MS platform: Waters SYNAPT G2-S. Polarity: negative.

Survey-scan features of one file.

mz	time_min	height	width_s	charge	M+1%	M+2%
375.201	6.03	9.2e2	5	-	-	-
282.135	6.03	8.7e2	5	-	-	-
255.159	6.03	8.2e2	6	-	-	-
347.171	6.03	6.1e2	7	-	-	-
283.154	6.03	5.8e2	9	-	-	-
315.181	6.03	4.7e2	23	-	-	-
130.966	6.03	3.4e2	4	-	-	-
431.228	6.04	2.4e3	4	-	-	-
373.186	6.04	2.2e3	5	-	-	-
457.205	6.04	1.4e3	5	1	24	-
385.185	6.04	1.3e3	4	-	-	-
387.164	6.07	2.9e3	5	1	33	-
435.126	6.09	1.1e3	7	-	-	-
435.187	6.09	7.8e2	8	-	-	-
213.112	6.11	3.8e3	3	-	-	-
434.897	6.11	1.2e3	5	-	-	-
438.645	6.11	1.1e3	6	-	-	-
437.900	6.11	8.5e2	9	-	-	-
439.242	6.11	8.0e2	7	-	-	-
434.743	6.11	7.2e2	5	-	-	-
438.717	6.11	5.9e2	8	-	-	-
437.795	6.11	5.7e2	6	-	-	-
563.270	6.12	3.2e3	3	-	-	-
439.059	6.12	1.7e3	5	-	-	-
437.951	6.12	1.7e3	5	3	44	-
438.708	6.12	1.4e3	6	-	-	-
439.164	6.12	1.3e3	6	-	-	-
438.805	6.12	1.0e3	7	3	104	-
689.794	6.12	1.0e3	7	3	66	-
437.733	6.12	9.9e2	5	-	-	-
438.818	6.12	9.5e2	6	-	-	-
438.657	6.12	9.5e2	7	-	-	-
690.411	6.12	9.2e2	7	-	-	-
909.654	6.12	9.1e2	8	-	-	-
438.730	6.12	8.7e2	5	-	-	-
690.341	6.12	8.6e2	4	-	-	-
909.480	6.12	8.3e2	7	3	85	-
439.305	6.12	8.1e2	8	-	-	-
438.786	6.12	7.7e2	8	3	120	-
435.015	6.12	6.9e2	5	-	-	-
909.282	6.12	6.6e2	7	-	-	-
437.996	6.12	6.6e2	6	3	94	-
689.871	6.12	6.3e2	5	-	-	-
690.183	6.12	6.2e2	8	-	-	-
910.372	6.12	5.4e2	5	-	-	-
909.683	6.12	5.2e2	5	-	-	-
908.862	6.12	5.1e2	4	-	-	-
688.513	6.12	4.2e2	7	-	-	-
402.169	6.14	2.2e3	4	-	-	-
439.096	6.14	1.5e3	6	3	40	-
438.916	6.14	1.3e3	6	-	-	-
690.304	6.14	1.3e3	7	-	-	-
438.030	6.14	1.2e3	4	-	-	-
439.075	6.14	1.2e3	7	-	-	-
438.054	6.14	1.1e3	10	-	-	-
437.983	6.14	1.0e3	6	2	89	-
438.868	6.14	1.0e3	9	3	107	-
437.787	6.14	9.6e2	7	3	66	-
909.387	6.14	9.1e2	6	-	-	-
437.964	6.14	8.9e2	8	3	68	-
690.221	6.14	8.8e2	6	3	63	-
437.935	6.14	8.5e2	7	2	61	-
438.075	6.14	8.4e2	5	-	-	-
438.196	6.14	8.4e2	9	-	-	-
437.674	6.14	8.0e2	4	3	64	-
690.104	6.14	8.0e2	5	2	82	-
688.920	6.14	8.0e2	6	-	-	-
438.603	6.14	7.9e2	5	3	127	-
438.588	6.14	7.3e2	6	-	-	-
437.807	6.14	7.2e2	4	-	-	-
909.452	6.14	7.2e2	5	-	-	-
438.469	6.14	7.1e2	7	-	-	-
437.606	6.14	6.8e2	7	-	-	-
439.352	6.14	5.8e2	8	-	-	-
196.097	6.14	4.6e2	12	-	-	-
437.639	6.14	4.6e2	7	-	-	-
908.839	6.14	4.6e2	5	3	108	-
437.768	6.16	1.2e3	8	-	-	-
439.224	6.16	1.1e3	8	-	-	-
688.681	6.16	1.0e3	5	-	-	-
438.679	6.16	8.9e2	5	-	-	-
909.707	6.16	8.9e2	5	-	-	-
909.849	6.16	8.9e2	5	-	-	-
690.316	6.16	8.5e2	9	2	74	-
438.019	6.16	8.2e2	8	-	-	-
439.293	6.16	8.0e2	7	-	-	-
690.043	6.16	7.9e2	7	2	70	-
437.697	6.16	7.1e2	7	-	-	-
690.269	6.16	6.3e2	7	3	105	-
908.888	6.16	4.5e2	6	3	163	-
688.783	6.16	4.3e2	6	-	-	-
439.189	6.18	1.0e3	6	-	-	-
437.878	6.18	9.6e2	4	-	-	-
439.104	6.18	8.2e2	11	-	-	-
690.245	6.18	6.6e2	7	-	-	-
688.742	6.18	4.8e2	8	2	73	-
381.158	6.19	1.8e3	6	-	-	-
437.818	6.19	7.7e2	9	-	-	-
495.222	6.19	6.5e2	9	-	-	-
201.112	6.21	3.3e3	4	-	-	-
419.228	6.23	3.1e3	5	-	-	-
387.164	6.23	2.7e3	5	-	-	-
285.078	6.23	5.3e2	10	-	-	-
401.180	6.26	1.6e3	7	-	-	-
162.022	6.26	1.1e3	6	-	-	-
255.159	6.27	1.5e3	5	-	-	-
350.005	6.27	1.5e3	12	-	-	-
475.124	6.27	1.4e3	5	-	-	-
445.246	6.27	1.0e3	7	-	-	-
553.101	6.27	9.8e2	11	-	-	-
217.016	6.27	3.1e2	7	-	-	-
629.279	6.29	3.5e3	6	-	-	-
371.131	6.29	2.6e3	4	-	-	-
399.165	6.29	1.7e3	4	-	-	-
429.211	6.29	1.6e3	4	-	-	-
413.180	6.29	8.9e2	15	-	-	-
509.038	6.29	8.2e2	6	-	-	-
284.149	6.29	5.1e2	5	-	-	-
204.980	6.29	4.7e2	11	-	-	-
411.166	6.31	1.6e3	4	-	-	-
423.127	6.31	1.6e3	6	-	-	-
385.186	6.31	1.2e3	6	-	-	-
371.206	6.31	1.1e3	4	-	-	-
341.123	6.31	7.9e2	11	-	-	-
557.133	6.31	5.0e2	14	-	-	-
327.144	6.31	3.0e2	8	-	-	-
271.154	6.32	2.1e3	9	-	-	-
375.201	6.32	1.8e3	4	-	-	-
196.097	6.32	1.7e3	4	-	-	-
563.272	6.32	1.2e3	4	-	-	-
333.149	6.32	5.9e2	5	-	-	-
361.186	6.32	5.8e2	15	-	-	-
455.190	6.32	5.6e2	6	-	-	-
1033.208	6.32	3.9e2	13	-	-	-
287.186	6.32	3.5e2	11	-	-	-
200.128	6.34	2.7e3	6	-	-	-
297.169	6.34	2.2e3	4	-	-	-
489.104	6.34	1.2e3	5	-	-	-
407.169	6.34	5.9e2	7	-	-	-
318.139	6.34	4.7e2	10	-	-	-
529.065	6.34	3.2e2	23	-	-	-
365.197	6.34	2.3e2	8	-	-	-
525.233	6.36	3.9e3	5	-	-	-
113.024	6.36	3.7e3	7	-	-	-
282.133	6.36	3.3e3	3	-	-	-
155.107	6.36	2.2e3	3	-	-	-
193.034	6.36	9.9e2	12	-	-	-
421.161	6.36	7.3e2	7	-	-	-
433.207	6.36	5.7e2	6	-	-	-
304.122	6.38	2.1e3	9	1	20	-
267.123	6.38	1.6e3	11	-	-	-
399.201	6.38	6.7e2	18	-	-	-
349.131	6.38	4.7e2	6	-	-	-
311.149	6.38	3.5e2	21	-	-	-
501.097	6.38	2.8e2	11	-	-	-
333.139	6.38	2.5e2	4	-	-	-
483.183	6.39	4.0e3	4	-	-	-
719.312	6.39	3.6e3	8	-	-	-
356.152	6.39	1.7e3	5	-	-	-
429.176	6.39	1.6e3	8	-	-	-
163.039	6.39	1.4e3	8	-	-	-
292.121	6.39	1.3e3	6	-	-	-
437.180	6.39	1.2e3	7	-	-	-
263.128	6.39	8.3e2	7	-	-	-
389.181	6.39	6.8e2	25	-	-	-
299.186	6.39	5.4e2	17	-	-	-
337.039	6.39	5.4e2	12	-	-	-
393.065	6.39	5.3e2	16	-	-	-
580.249	6.39	4.6e2	6	-	-	-
327.216	6.39	3.0e2	9	-	-	-
249.115	6.41	2.2e3	5	-	-	-
270.170	6.41	2.2e3	5	-	-	-
457.207	6.41	1.7e3	6	-	-	-
348.148	6.41	1.7e3	6	-	-	-
367.175	6.41	9.5e2	9	-	-	-
349.164	6.41	7.9e2	16	-	-	-
526.038	6.41	5.9e2	24	-	-	-
329.159	6.44	3.8e3	5	-	-	-
431.228	6.44	1.3e3	9	-	-	-
225.112	6.44	7.8e2	6	-	-	-
269.138	6.44	5.7e2	19	-	-	-
365.123	6.44	3.6e2	6	-	-	-
364.179	6.46	2.3e3	5	-	-	-
297.040	6.46	1.4e3	3	-	-	-
470.186	6.46	6.0e2	7	-	-	-
365.159	6.46	4.1e2	6	-	-	-
359.163	6.46	3.1e2	13	-	-	-
426.161	6.46	2.9e2	16	-	-	-
312.181	6.46	2.5e2	7	-	-	-
491.287	6.46	2.4e2	10	-	-	-
309.135	6.47	8.6e2	9	-	-	-
389.215	6.47	8.3e2	5	-	-	-
244.099	6.47	6.8e2	5	-	-	-
362.159	6.47	4.8e2	9	-	-	-
214.144	6.47	4.7e2	14	-	-	-
310.165	6.47	3.8e2	11	-	-	-
431.171	6.47	3.5e2	6	-	-	-
512.267	6.49	3.7e3	5	1	33	-
215.128	6.49	3.5e3	4	-	-	-
495.222	6.49	1.7e3	8	1	26	-
